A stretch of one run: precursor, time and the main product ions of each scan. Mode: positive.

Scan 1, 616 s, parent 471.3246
90.0530,5;
145.1034,4;
184.1103,3;
397.2606,4;
402.1176,4;
424.3265,5;
451.3696,3;
453.3483,3;
468.2252,3;
468.3578,6;
468.9904,4;
469.8100,4;
471.3270,100

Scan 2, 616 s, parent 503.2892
122.9368,4;
175.1382,6;
253.8924,5;
332.9776,6;
371.7988,5;
391.9131,6;
403.2164,6;
411.2298,7;
457.2782,13;
458.2841,6;
459.2856,4;
484.3493,6;
500.9662,6;
501.3254,6;
503.2845,100

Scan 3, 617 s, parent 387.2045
82.9443,6;
164.9983,5;
177.1091,12;
189.1261,8;
216.9205,6;
239.1440,8;
321.1328,6;
341.1970,17;
342.1971,6;
343.1917,5;
371.2324,12;
372.2402,7;
385.2565,36;
387.2003,100

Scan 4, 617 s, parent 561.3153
133.0800,4;
167.2056,5;
184.9769,4;
282.1129,5;
282.2806,7;
311.3177,4;
330.8198,5;
369.2227,5;
374.1649,5;
457.2622,5;
467.2925,4;
467.8783,4;
479.4953,4;
515.3170,11;
536.0303,5;
538.9650,6;
543.5109,6;
544.9740,4;
559.2802,6;
559.3827,100;
559.4636,8;
559.5225,44

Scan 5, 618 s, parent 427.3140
158.9616,40;
222.2310,51;
239.1455,100;
291.9357,66;
337.3510,47;
371.1668,81;
391.1356,49;
400.3004,43;
425.1701,94;
425.3258,36;
425.3605,40

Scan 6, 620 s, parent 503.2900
87.0515,85;
90.0567,40;
102.1297,43;
171.0691,57;
253.1297,49;
257.1695,57;
294.9391,47;
359.2196,53;
399.2076,70;
411.2805,83;
437.1834,43;
438.1872,45;
442.3330,66;
447.2783,43;
457.2720,40;
501.2462,49;
501.3278,100;
501.3714,49

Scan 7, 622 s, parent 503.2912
107.0849,46;
218.9222,48;
232.9376,71;
233.0391,52;
306.3189,40;
353.2433,73;
357.1796,40;
387.2299,50;
388.2032,48;
399.2251,44;
425.2505,44;
428.8090,63;
434.9378,37;
437.1861,79;
457.2841,58;
458.2878,33;
459.2952,50;
500.9982,48;
501.2521,63;
501.3604,100;
501.4284,44;
501.7524,52

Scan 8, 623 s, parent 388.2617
90.9755,34;
252.0291,35;
283.1466,31;
311.8713,35;
319.2024,26;
321.9532,35;
330.0081,35;
341.2014,100;
371.2352,37;
386.2690,37;
386.3742,27

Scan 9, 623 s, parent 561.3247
89.0576,3;
134.0880,7;
212.2030,7;
243.1756,6;
257.1779,4;
275.1643,4;
303.2511,4;
310.3052,4;
327.3352,5;
403.3880,7;
438.2278,6;
457.2873,4;
458.2888,3;
515.3198,7;
516.3281,6;
522.9736,3;
541.3786,5;
558.3728,6;
559.3379,5;
559.3886,63;
559.5173,22;
561.3266,100

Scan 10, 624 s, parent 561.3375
117.0940,6;
157.1267,8;
175.8772,9;
214.1403,6;
263.1718,10;
281.2920,9;
282.2791,8;
291.0654,10;
304.2323,8;
327.3336,6;
341.1985,11;
399.2561,7;
415.1991,6;
416.9595,7;
469.3198,7;
490.9663,6;
515.3127,11;
547.3187,9;
557.4525,7;
559.3851,100;
559.5220,38;
559.5814,10

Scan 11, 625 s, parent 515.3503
80.9476,4;
101.0696,4;
170.9647,4;
191.1341,4;
209.2276,5;
256.2690,10;
283.2689,5;
321.8730,7;
344.9669,4;
377.4134,4;
395.1674,3;
445.2613,3;
457.3430,4;
468.9308,4;
474.9900,4;
495.8445,3;
512.3720,9;
512.4661,5;
512.5126,14;
513.4825,4;
513.5154,9;
515.3535,100

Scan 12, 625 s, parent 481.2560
87.0473,4;
98.9867,4;
100.0880,3;
107.9673,6;
124.9358,6;
151.0910,3;
155.1800,4;
226.9542,6;
228.2259,5;
228.9229,7;
275.0955,3;
283.1734,3;
311.1320,6;
312.1469,6;
325.2873,5;
343.2232,3;
414.3968,3;
433.5196,5;
479.2343,5;
479.3240,100;
481.2629,25

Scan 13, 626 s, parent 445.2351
82.9455,6;
89.0609,4;
140.9737,4;
145.0833,3;
272.9675,3;
282.2790,3;
337.2010,6;
341.1360,3;
341.1915,4;
375.2116,5;
399.2350,14;
400.2415,3;
429.2226,4;
442.9897,8;
443.1987,7;
443.3017,9;
443.3428,30;
445.2386,100

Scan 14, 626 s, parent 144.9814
121.9660,100;
131.9623,21;
144.9819,25

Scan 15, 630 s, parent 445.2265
89.0625,54;
90.9768,18;
128.9552,27;
190.9818,17;
254.9632,17;
315.2225,27;
359.0322,24;
362.3005,15;
392.9705,21;
399.1903,18;
399.2311,56;
400.2497,16;
404.9811,22;
442.4194,23;
443.3329,100

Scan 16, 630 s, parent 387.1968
317.1120,4;
339.1802,6;
341.1910,14;
371.2186,7;
381.9987,5;
385.2578,21;
385.2985,4;
387.2013,100

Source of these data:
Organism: Homo sapiens
Mass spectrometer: maXis impact HD
Extract: 90% ethanol-water
Method: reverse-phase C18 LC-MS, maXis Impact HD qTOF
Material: stool (fecal swab)
Study: American Gut Phase 1 - Metabolomics
Keywords: human, stool, fecal, metabolome
MassIVE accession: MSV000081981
